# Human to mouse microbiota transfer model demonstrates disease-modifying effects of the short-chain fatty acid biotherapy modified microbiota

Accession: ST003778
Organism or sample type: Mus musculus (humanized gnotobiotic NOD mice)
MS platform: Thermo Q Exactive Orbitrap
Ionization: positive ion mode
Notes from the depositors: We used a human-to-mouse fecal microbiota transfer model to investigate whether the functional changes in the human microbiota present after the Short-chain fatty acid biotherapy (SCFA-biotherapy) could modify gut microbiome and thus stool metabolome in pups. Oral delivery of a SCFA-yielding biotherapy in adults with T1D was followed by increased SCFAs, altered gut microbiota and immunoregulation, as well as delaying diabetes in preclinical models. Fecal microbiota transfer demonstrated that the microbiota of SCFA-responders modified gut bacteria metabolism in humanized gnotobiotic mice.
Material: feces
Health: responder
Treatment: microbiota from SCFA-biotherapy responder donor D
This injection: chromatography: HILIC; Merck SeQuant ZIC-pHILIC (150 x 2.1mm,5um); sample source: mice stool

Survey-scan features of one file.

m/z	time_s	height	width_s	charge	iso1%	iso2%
573.2970	246	1.1e6	53	-	-	-
323.2585	247	2.4e6	63	-	-	-
319.2269	247	1.9e6	64	-	-	-
523.3610	247	1.7e6	43	-	-	-
213.1491	247	1.4e6	83	-	-	-
414.2602	247	1.3e6	16	-	-	-
422.3120	248	3.2e6	33	-	-	-
590.3091	248	1.4e6	26	-	-	-
534.3010	248	1.2e6	35	-	-	-
492.2348	248	1.2e6	43	-	-	-
337.2373	249	2.8e6	70	-	-	-
458.3731	249	2.2e6	52	-	-	-
478.2554	249	1.8e6	31	-	-	-
422.2889	249	1.7e6	38	-	-	-
462.2605	249	1.3e6	53	-	-	-
334.2674	249	1.1e6	12	-	-	-
388.2704	249	9.7e5	25	-	-	-
455.2974	249	4.4e6	43	-	-	-
440.3608	249	4.0e6	75	-	-	-
415.2909	249	1.1e6	48	-	-	-
533.2982	250	3.4e6	44	-	-	-
482.3248	250	1.7e6	46	-	-	-
702.4018	250	1.5e6	10	-	-	-
339.2533	251	3.3e6	62	-	-	-
349.1797	251	1.7e6	24	-	-	-
480.3432	251	1.1e6	52	-	-	-
335.2220	252	1.7e6	60	-	-	-
345.1823	252	1.3e6	26	-	-	-
427.2924	252	1.3e6	38	-	-	-
339.1937	252	1.1e6	41	-	-	-
497.3468	253	2.7e6	43	-	-	-
325.2742	253	2.4e6	52	-	-	-
226.1806	253	2.1e6	43	-	-	-
452.2775	253	1.9e6	44	-	-	-
362.2115	253	1.8e6	16	-	-	-
441.2025	253	1.6e6	41	-	-	-
456.2982	253	1.4e6	41	-	-	-
244.1911	253	1.3e6	15	-	-	-
370.2596	253	1.2e6	37	-	-	-
249.1855	253	1.1e6	83	-	-	-
346.2590	254	4.1e6	39	1	31	-
357.2640	254	2.2e6	52	-	-	-
555.3117	254	1.4e6	31	-	-	-
300.2900	254	1.3e6	64	-	-	-
210.1131	255	1.3e6	35	-	-	-
282.2794	256	2.5e6	77	-	-	-
280.1746	256	1.5e6	29	-	-	-
385.2132	257	2.1e6	24	-	-	-
371.2421	257	1.4e6	50	-	-	-
490.3905	257	1.3e6	59	-	-	-
422.2299	257	1.1e6	19	-	-	-
651.3082	257	1.0e6	25	-	-	-
473.3633	258	2.9e6	46	-	-	-
476.3071	258	1.9e6	15	-	-	-
498.3449	258	1.2e6	39	-	-	-
482.3604	259	2.3e6	47	-	-	-
307.2637	259	2.0e6	59	-	-	-
289.2535	259	1.2e6	71	-	-	-
472.3513	259	1.0e6	37	-	-	-
330.2395	259	3.4e6	27	-	-	-
355.2491	259	2.0e6	45	-	-	-
373.2586	259	1.7e6	37	-	-	-
459.3821	259	1.2e6	70	-	-	-
567.3189	259	1.2e6	41	-	-	-
437.3409	259	9.7e5	23	-	-	-
335.1633	260	2.2e6	30	-	-	-
353.2324	260	2.1e6	52	-	-	-
494.3519	260	1.7e6	27	-	-	-
360.2142	260	1.7e6	32	-	-	-
491.3733	260	1.1e6	34	-	-	-
376.2244	261	3.0e6	34	-	-	-
359.2788	261	1.8e6	58	-	-	-
421.3464	261	1.5e6	45	-	-	-
519.2825	261	1.4e6	40	-	-	-
241.1439	261	1.0e6	5	-	-	-
119.0858	261	9.6e5	68	-	-	-
321.2428	262	2.4e6	51	-	-	-
377.2325	262	1.9e6	47	-	-	-
442.2440	262	1.2e6	48	-	-	-
494.3209	262	1.0e6	44	-	-	-
423.3619	263	2.1e6	80	1	29	-
313.1767	263	1.7e6	37	-	-	-
370.2334	263	1.2e6	34	-	-	-
410.2550	264	1.6e6	57	-	-	-
595.3412	265	2.8e6	28	-	-	-
407.2033	265	1.3e6	29	-	-	-
943.5261	265	1.1e6	16	-	-	-
86.0954	265	9.5e5	33	-	-	-
386.2175	266	1.1e6	56	-	-	-
209.1543	266	9.8e5	44	-	-	-
246.1899	267	4.2e6	14	-	-	-
458.3444	267	1.6e6	24	-	-	-
343.2846	267	1.4e6	57	-	-	-
177.0552	267	1.4e6	65	-	-	-
351.2165	268	1.7e6	48	-	-	-
430.2798	268	1.5e6	36	-	-	-
489.3581	268	1.4e6	41	-	-	-
553.2953	268	1.4e6	33	-	-	-
324.1932	268	1.0e6	7	-	-	-
503.3377	268	1.5e6	41	-	-	-
